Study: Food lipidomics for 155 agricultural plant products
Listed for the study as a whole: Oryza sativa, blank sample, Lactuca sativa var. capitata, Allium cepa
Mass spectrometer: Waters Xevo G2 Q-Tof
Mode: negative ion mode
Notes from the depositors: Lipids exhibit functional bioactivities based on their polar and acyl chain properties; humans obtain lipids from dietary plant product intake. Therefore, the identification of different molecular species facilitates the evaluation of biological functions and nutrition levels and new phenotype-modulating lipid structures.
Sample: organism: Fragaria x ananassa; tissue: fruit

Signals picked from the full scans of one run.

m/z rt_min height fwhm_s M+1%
133.016 6.44 6.2e2 2 -
556.479 6.46 6.6e2 3 -
176.840 6.50 1.1e3 2 -
109.038 6.50 7.0e2 3 -
176.844 6.51 9.7e2 5 -
669.464 6.52 5.4e2 2 -
1443.941 6.52 1.0e3 6 -
854.669 6.53 1.0e3 5 -
180.843 6.53 7.1e2 2 -
158.975 6.56 1.1e3 18 -
695.466 6.57 5.4e2 4 -
180.840 6.58 9.5e2 6 -
109.040 6.59 6.0e2 6 -
176.842 6.62 1.3e3 5 -
219.849 6.65 5.6e2 2 -
115.002 6.65 5.5e2 1 -
1057.799 6.65 5.3e2 2 -
887.701 6.66 1.2e3 5 62
695.456 6.66 5.7e2 2 24
115.004 6.71 5.6e2 2 -
1446.954 6.72 5.4e2 3 -
121.041 6.72 5.4e2 1 -
176.843 6.73 1.7e3 13 -
1420.936 6.73 5.6e2 2 -
109.040 6.74 6.0e2 1 -
180.840 6.74 7.7e2 10 -
1445.963 6.77 1.0e3 5 54
1445.937 6.77 6.2e2 7 86
180.841 6.80 6.5e2 5 -
559.447 6.88 5.2e2 2 -
322.714 6.92 5.9e2 1 -
180.837 6.92 6.2e2 2 -
299.200 6.92 7.4e2 1 -
583.511 6.95 3.5e3 5 37
584.519 6.98 1.1e3 3 -
109.040 6.99 5.6e2 4 -
158.975 7.02 1.4e3 27 -
178.842 7.03 1.7e3 27 -
176.845 7.03 1.1e3 12 -
176.841 7.03 1.1e3 4 -
299.202 7.06 5.9e2 1 -
109.040 7.06 7.1e2 4 -
133.015 7.09 8.1e2 1 -
180.837 7.11 6.2e2 2 -
115.003 7.12 5.8e2 1 -
299.202 7.16 5.3e2 3 -
158.973 7.18 5.8e2 1 -
109.040 7.19 6.5e2 1 -
133.014 7.20 9.8e2 4 -
158.974 7.24 6.1e2 2 -
195.811 7.26 5.1e2 3 -
197.806 7.28 6.7e2 10 -
100.933 7.32 1.4e3 6 -
176.840 7.33 9.3e2 2 -
178.842 7.34 1.5e3 11 -
671.465 7.34 6.2e2 3 -
180.841 7.35 1.0e3 9 -
158.975 7.35 9.9e2 11 -
109.040 7.36 6.4e2 6 -
133.015 7.36 6.0e2 3 -
320.718 7.38 7.3e2 2 -
176.843 7.39 1.0e3 11 -
611.543 7.42 5.1e2 2 -
133.014 7.43 1.0e3 5 -
142.883 7.44 6.3e2 1 -
180.833 7.44 6.3e2 1 -
144.883 7.45 5.7e2 2 -
919.703 7.46 5.3e2 4 -
909.682 7.47 5.2e2 2 -
299.204 7.48 6.2e2 4 -
109.038 7.50 6.1e2 2 -
176.844 7.53 1.2e3 11 -
197.808 7.54 5.1e2 2 -
180.837 7.55 5.6e2 2 -
100.933 7.57 1.2e3 7 -
158.975 7.57 9.8e2 7 -
195.811 7.60 5.1e2 4 -
178.842 7.61 1.4e3 9 -
180.839 7.62 7.2e2 7 -
197.808 7.64 6.2e2 3 -
671.471 7.64 6.9e2 1 -
109.039 7.67 7.1e2 4 -
178.846 7.67 7.0e2 3 -
133.013 7.68 7.3e2 6 -
921.720 7.70 8.7e2 4 -
146.937 7.71 7.3e2 1 -
221.842 7.72 5.8e2 4 -
922.732 7.73 5.3e2 3 -
911.704 7.75 6.1e2 1 -
299.200 7.80 7.0e2 2 -
100.930 7.82 5.8e2 2 -
109.040 7.83 8.9e2 3 -
176.842 7.83 1.0e3 5 -
180.838 7.84 9.7e2 5 -
178.842 7.85 1.5e3 5 -
158.974 7.85 1.0e3 4 -
178.841 7.86 1.5e3 6 -
100.932 7.86 1.0e3 6 -
748.618 7.87 1.3e3 3 57
176.843 7.89 9.1e2 7 -
221.844 7.93 5.1e2 2 -
133.012 7.94 7.6e2 4 -
923.735 8.00 7.6e2 3 -
109.039 8.02 8.4e2 2 -
109.035 8.05 5.4e2 1 -
299.201 8.06 6.6e2 3 -
180.840 8.06 5.3e2 2 -
219.844 8.06 5.6e2 2 -
158.976 8.08 6.5e2 3 -
178.841 8.10 1.3e3 8 -
180.837 8.11 6.6e2 2 -
299.197 8.13 6.2e2 6 -
180.841 8.15 7.7e2 7 -
158.975 8.16 7.6e2 1 -
100.933 8.17 9.2e2 6 -
176.844 8.17 9.0e2 9 -
180.835 8.18 5.8e2 3 -
178.843 8.20 1.4e3 6 -
197.807 8.24 5.7e2 1 -
133.014 8.26 1.2e3 2 -
178.841 8.26 8.7e2 3 -
219.845 8.28 5.4e2 5 -
197.805 8.32 6.9e2 1 -
176.845 8.39 1.1e3 2 -
100.932 8.39 6.1e2 5 -
109.041 8.41 7.5e2 5 -
180.840 8.41 5.4e2 3 -
178.843 8.43 1.2e3 10 -
158.977 8.47 1.2e3 6 -
180.841 8.47 5.6e2 5 -
176.845 8.49 1.1e3 3 -
100.933 8.49 9.1e2 6 -
299.205 8.54 5.1e2 4 -
299.199 8.58 5.3e2 3 -
180.840 8.59 6.0e2 3 -
158.977 8.60 6.8e2 1 -
158.978 8.65 6.1e2 4 -
299.200 8.65 5.7e2 3 -
180.840 8.66 6.0e2 2 -
158.975 8.68 8.0e2 2 -
178.846 8.70 1.0e3 2 -
219.846 8.70 6.4e2 3 -
299.204 8.71 7.5e2 3 -
320.715 8.74 5.4e2 2 -
109.041 8.77 6.8e2 3 -
176.844 8.79 1.2e3 3 -
133.014 8.79 6.5e2 6 -
299.199 8.80 6.6e2 3 -
158.979 8.80 5.3e2 2 -
197.806 8.82 5.3e2 2 -
158.974 8.84 1.0e3 2 -
201.961 8.84 8.2e2 2 -
158.976 8.87 8.6e2 4 -
109.040 8.89 9.0e2 3 -
144.885 8.97 5.3e2 3 -
299.204 8.98 6.0e2 8 -
197.806 8.98 5.2e2 2 -
109.041 8.99 9.3e2 2 -
180.843 9.01 5.6e2 2 -
695.459 9.02 5.2e2 2 -
197.810 9.05 5.8e2 8 -
133.015 9.07 5.7e2 3 -
158.976 9.09 1.2e3 8 -
299.200 9.09 9.8e2 4 -
100.932 9.10 1.0e3 2 -
197.809 9.11 5.2e2 1 -
299.205 9.13 5.8e2 2 -
158.974 9.18 1.1e3 4 -
180.841 9.18 8.5e2 2 -
180.838 9.27 5.9e2 2 -
144.883 9.29 5.7e2 3 -
299.201 9.31 6.5e2 10 -
158.973 9.32 6.5e2 1 -
195.810 9.35 6.1e2 2 -
176.844 9.37 1.4e3 10 -
109.040 9.43 6.6e2 2 -
197.808 9.43 5.9e2 3 -
158.972 9.44 7.2e2 2 -
299.197 9.44 7.4e2 3 -
176.843 9.45 1.4e3 6 -
180.840 9.51 7.7e2 7 -
178.844 9.51 1.4e3 4 -
109.040 9.55 7.7e2 2 -
299.203 9.59 6.9e2 2 -
299.199 9.62 9.1e2 3 17
144.883 9.74 5.9e2 1 -
158.975 9.84 1.1e3 3 -
109.040 9.85 9.0e2 1 -
109.044 9.86 5.4e2 2 -
299.203 9.90 5.5e2 3 -
109.040 9.93 8.2e2 1 -
178.842 9.96 1.8e3 67 -
299.201 9.98 6.1e2 5 -
299.197 10.07 9.3e2 2 -
109.039 10.07 8.7e2 2 -
115.003 10.07 5.2e2 1 -
180.840 10.09 9.3e2 11 -
299.203 10.11 7.7e2 3 -
100.933 10.15 1.3e3 6 -
180.839 10.21 6.6e2 2 -
320.714 10.22 6.8e2 2 -
176.843 10.23 1.5e3 56 -
180.840 10.26 8.5e2 3 -
299.208 10.31 5.3e2 2 -
299.201 10.31 8.7e2 4 -
180.840 10.37 1.1e3 8 -
299.196 10.38 6.0e2 2 -
109.037 10.39 5.9e2 2 -
109.040 10.42 7.7e2 5 -
158.977 10.43 7.7e2 2 -
158.975 10.46 8.6e2 11 -
180.839 10.47 8.8e2 3 -
176.847 10.50 1.2e3 4 -
180.842 10.50 8.0e2 2 -
322.720 10.51 5.2e2 2 -
180.840 10.55 9.6e2 5 -
299.203 10.58 6.0e2 3 -
695.453 10.60 6.1e2 2 -
180.844 10.65 9.3e2 3 -
158.975 10.67 9.5e2 3 -
299.205 10.67 5.6e2 1 -
109.043 10.71 6.5e2 2 -
180.841 10.73 9.5e2 8 -
100.935 10.74 8.9e2 9 -
299.203 10.75 5.6e2 2 -
115.007 10.77 5.1e2 1 -
299.201 10.81 5.8e2 4 -
180.840 10.85 1.2e3 3 -
158.976 10.85 7.7e2 8 -
178.843 10.91 2.0e3 52 -
299.204 10.94 6.2e2 4 -
146.967 10.94 5.8e2 5 -
197.805 10.94 5.3e2 2 -
123.054 10.97 5.2e2 1 -
100.932 10.99 8.1e2 3 -
158.978 11.00 7.0e2 3 -
299.203 11.03 5.5e2 7 22
158.976 11.05 8.0e2 1 -
158.977 11.10 8.8e2 7 -
176.845 11.12 1.4e3 19 -
176.842 11.14 1.1e3 3 -
109.042 11.19 5.6e2 6 -
180.839 11.19 8.9e2 5 -
146.970 11.20 5.8e2 4 -
180.842 11.21 1.2e3 4 -
299.203 11.25 5.6e2 2 -
180.839 11.26 1.0e3 4 -
299.197 11.30 6.2e2 2 -
180.841 11.31 1.2e3 9 -
176.842 11.34 9.9e2 3 -
146.963 11.35 6.3e2 1 -
109.040 11.37 6.2e2 2 -
158.975 11.38 1.3e3 1 -
176.845 11.39 1.3e3 4 -
299.200 11.48 6.2e2 3 -
180.839 11.50 1.0e3 4 -
158.976 11.56 7.2e2 10 -
176.843 11.59 1.7e3 11 -
299.204 11.61 7.4e2 2 -
221.839 11.64 5.4e2 2 -
320.717 11.66 6.1e2 2 -
180.839 11.72 7.8e2 13 -
109.039 11.75 6.0e2 5 -
100.932 11.77 1.0e3 1 -
144.880 11.87 5.1e2 2 -
322.712 11.87 7.5e2 2 -
100.934 11.91 7.5e2 2 11
299.200 11.91 8.2e2 4 -
133.014 11.97 5.6e2 3 -
180.840 12.00 8.7e2 17 -
100.935 12.01 8.5e2 3 -
178.842 12.03 2.0e3 84 -
322.708 12.03 7.0e2 2 -
109.040 12.04 6.6e2 9 -
180.843 12.07 8.5e2 3 -
322.716 12.09 6.7e2 3 -
158.977 12.15 6.4e2 3 -
180.840 12.17 9.4e2 9 -
158.976 12.19 9.2e2 8 13
299.202 12.19 6.5e2 7 -
320.715 12.24 6.6e2 2 -
146.965 12.27 7.3e2 1 -
299.200 12.29 5.8e2 1 -
322.712 12.29 6.1e2 1 -
322.716 12.34 5.4e2 2 -
146.966 12.37 5.4e2 3 -
299.198 12.37 5.8e2 3 -
219.844 12.38 6.3e2 1 -
144.878 12.38 5.1e2 1 -
109.039 12.42 6.0e2 5 -
100.933 12.45 5.2e2 3 -
180.842 12.48 8.8e2 3 -
158.972 12.48 8.7e2 2 -
100.934 12.48 7.8e2 3 -
109.041 12.50 5.3e2 7 -
142.881 12.51 5.4e2 1 -
144.880 12.52 5.8e2 2 -
219.845 12.53 5.8e2 1 -
158.974 12.58 6.9e2 6 -
146.967 12.62 5.8e2 4 -
158.978 12.65 5.6e2 3 -
322.714 12.66 5.8e2 4 -
320.717 12.66 6.2e2 2 -
109.039 12.69 6.5e2 2 -
180.840 12.72 1.0e3 19 -
100.933 12.74 9.0e2 2 -
322.714 12.76 6.0e2 4 -
180.841 12.82 9.2e2 5 -
176.843 12.85 1.5e3 38 -
133.010 12.85 5.5e2 1 -
109.041 12.92 7.5e2 2 -
109.037 12.96 5.7e2 2 -
178.842 12.96 2.1e3 48 -
180.840 12.97 9.5e2 8 -
180.838 13.01 7.5e2 5 -
174.958 13.06 7.1e2 5 -
109.041 13.08 5.8e2 5 -
219.843 13.08 6.5e2 2 -
180.840 13.11 1.1e3 6 -
174.955 13.11 6.4e2 2 -
219.848 13.19 5.2e2 2 -
320.716 13.24 6.3e2 3 -
176.845 13.25 1.2e3 3 -
219.845 13.25 5.5e2 2 -
176.842 13.27 1.1e3 6 -
180.840 13.31 8.2e2 12 -
322.718 13.33 5.6e2 2 -
109.040 13.40 5.2e2 4 -
109.039 13.46 6.4e2 3 -
134.864 13.54 6.6e2 2 -
109.040 13.56 5.7e2 7 -
219.845 13.61 6.2e2 2 -
180.839 13.64 8.8e2 3 -
180.842 13.66 6.4e2 3 -
133.018 13.67 5.5e2 1 -
109.042 13.68 5.5e2 2 -
180.840 13.70 7.1e2 5 -
109.041 13.84 6.4e2 13 -
219.845 13.84 7.0e2 4 -
178.844 13.92 1.1e3 1 -
178.843 13.97 9.9e2 3 -
219.849 13.98 5.4e2 4 -
180.841 14.01 6.4e2 14 -
178.841 14.04 1.4e3 6 -
176.844 14.12 9.4e2 7 -
109.044 14.14 6.5e2 2 -
219.845 14.16 5.7e2 2 -
320.712 14.22 6.9e2 2 -
178.842 14.24 1.9e3 12 -
221.842 14.24 5.5e2 3 -
219.846 14.25 8.0e2 5 -
180.840 14.26 7.5e2 10 -
176.846 14.27 6.8e2 2 -
221.843 14.27 5.3e2 5 -
180.843 14.34 5.8e2 2 -
176.843 14.35 9.8e2 14 -
210.949 14.42 6.6e2 2 -
320.716 14.44 5.4e2 2 -
221.843 14.45 5.5e2 2 -
219.848 14.47 6.8e2 2 -
